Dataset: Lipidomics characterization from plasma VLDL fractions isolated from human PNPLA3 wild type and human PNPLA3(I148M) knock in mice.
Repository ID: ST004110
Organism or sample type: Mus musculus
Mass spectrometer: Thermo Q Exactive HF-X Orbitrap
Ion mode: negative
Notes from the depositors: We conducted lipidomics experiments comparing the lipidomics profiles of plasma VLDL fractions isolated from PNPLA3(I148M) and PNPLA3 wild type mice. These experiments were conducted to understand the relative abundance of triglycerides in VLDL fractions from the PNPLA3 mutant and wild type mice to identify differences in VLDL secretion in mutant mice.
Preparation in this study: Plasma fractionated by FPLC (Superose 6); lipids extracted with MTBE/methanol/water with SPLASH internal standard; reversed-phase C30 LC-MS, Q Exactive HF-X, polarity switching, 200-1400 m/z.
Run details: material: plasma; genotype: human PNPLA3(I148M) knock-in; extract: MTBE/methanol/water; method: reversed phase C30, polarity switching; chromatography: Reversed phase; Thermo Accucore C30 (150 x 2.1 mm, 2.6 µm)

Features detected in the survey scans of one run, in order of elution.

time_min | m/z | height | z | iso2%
6.83 | 233.931 | 2.4e5 | - | -
6.83 | 212.882 | 2.3e5 | - | -
6.83 | 250.981 | 1.0e5 | - | -
6.83 | 249.117 | 9.1e4 | - | -
6.83 | 346.862 | 8.2e4 | - | -
6.88 | 249.964 | 9.0e4 | - | -
6.89 | 225.002 | 1.3e5 | - | -
6.91 | 249.051 | 3.1e5 | - | -
6.97 | 210.884 | 2.8e5 | - | -
6.97 | 296.982 | 2.7e5 | - | -
6.97 | 622.411 | 1.0e5 | - | -
6.97 | 225.908 | 9.9e4 | - | -
6.97 | 392.820 | 8.3e4 | - | -
6.98 | 248.731 | 1.3e5 | - | -
6.98 | 229.038 | 8.9e4 | - | -
7.00 | 248.938 | 2.8e5 | - | -
7.00 | 248.829 | 9.7e4 | - | -
7.01 | 243.061 | 9.1e4 | - | -
7.03 | 505.904 | 7.9e4 | - | -
7.04 | 210.884 | 2.7e5 | - | -
7.04 | 225.897 | 1.1e5 | - | -
7.04 | 285.909 | 8.9e4 | - | -
7.04 | 362.876 | 8.8e4 | - | -
7.08 | 248.949 | 2.4e5 | - | -
7.08 | 256.955 | 9.0e4 | - | -
7.08 | 353.955 | 8.4e4 | - | -
7.11 | 248.730 | 1.0e5 | - | -
7.13 | 242.177 | 9.2e4 | - | -
7.13 | 623.866 | 8.6e4 | - | -
7.16 | 262.990 | 1.1e5 | - | -
7.17 | 598.923 | 9.3e4 | - | -
7.19 | 692.782 | 8.9e4 | - | -
7.19 | 460.892 | 8.6e4 | - | -
7.20 | 533.293 | 2.7e5 | - | -
7.20 | 376.068 | 1.0e5 | - | -
7.20 | 838.949 | 8.6e4 | - | -
7.22 | 581.364 | 3.3e5 | 1 | -
7.22 | 601.280 | 1.3e5 | - | -
7.22 | 743.596 | 1.0e5 | 1 | -
7.23 | 250.161 | 9.7e4 | - | -
7.23 | 247.794 | 8.9e4 | - | -
7.23 | 343.124 | 8.0e4 | - | -
7.25 | 491.321 | 1.2e5 | - | -
7.25 | 573.891 | 9.6e4 | - | -
7.25 | 621.868 | 9.2e4 | - | -
7.25 | 325.184 | 8.3e4 | - | -
7.25 | 212.911 | 8.1e4 | - | -
7.26 | 353.955 | 8.3e4 | - | -
7.28 | 571.894 | 8.2e4 | - | -
7.29 | 650.832 | 8.2e4 | - | -
7.32 | 225.000 | 1.2e5 | - | -
7.35 | 748.621 | 8.0e4 | - | -
7.38 | 666.844 | 1.1e5 | - | -
7.38 | 736.587 | 9.3e4 | - | -
7.39 | 248.954 | 3.9e5 | - | -
7.39 | 248.941 | 3.7e5 | - | -
7.39 | 210.884 | 2.2e5 | - | -
7.39 | 225.897 | 1.5e5 | - | -
7.39 | 212.882 | 1.2e5 | - | -
7.39 | 236.930 | 1.0e5 | - | -
7.41 | 248.945 | 2.7e5 | - | -
7.41 | 726.646 | 2.3e5 | - | -
7.41 | 248.730 | 1.4e5 | - | -
7.42 | 249.214 | 8.9e4 | - | -
7.44 | 248.830 | 1.0e5 | - | -
7.44 | 514.894 | 8.1e4 | - | -
7.45 | 249.006 | 3.3e5 | - | -
7.53 | 747.618 | 2.9e5 | - | -
7.56 | 311.169 | 8.7e4 | - | -
7.57 | 247.794 | 9.4e4 | - | -
7.57 | 372.114 | 7.8e4 | - | -
7.61 | 794.633 | 9.7e4 | - | -
7.64 | 467.321 | 1.8e5 | - | -
7.64 | 722.505 | 1.3e5 | - | -
7.66 | 249.002 | 3.4e5 | - | -
7.70 | 348.860 | 8.2e4 | - | -
7.72 | 224.996 | 1.4e5 | - | -
7.73 | 210.884 | 2.0e5 | - | -
7.73 | 212.882 | 1.1e5 | - | -
7.76 | 248.937 | 1.5e5 | - | -
7.76 | 285.909 | 7.8e4 | - | -
7.82 | 415.925 | 7.9e4 | - | -
7.84 | 249.214 | 9.5e4 | - | -
7.88 | 225.897 | 8.3e4 | - | -
7.88 | 582.415 | 7.8e4 | - | -
7.89 | 249.023 | 1.5e5 | - | -
7.94 | 556.871 | 8.6e4 | - | -
7.95 | 212.911 | 9.1e4 | - | -
7.98 | 722.505 | 1.1e5 | - | -
7.98 | 242.177 | 9.3e4 | - | -
8.04 | 248.831 | 1.1e5 | - | -
8.07 | 584.841 | 7.8e4 | - | -
8.09 | 494.363 | 1.7e5 | 1 | -
8.12 | 224.994 | 1.2e5 | - | -
8.12 | 690.784 | 7.8e4 | - | -
8.13 | 201.099 | 1.0e5 | - | -
8.13 | 262.990 | 8.7e4 | - | -
8.16 | 248.945 | 2.7e5 | - | -
8.22 | 378.919 | 1.7e5 | - | -
8.26 | 424.889 | 9.2e4 | - | -
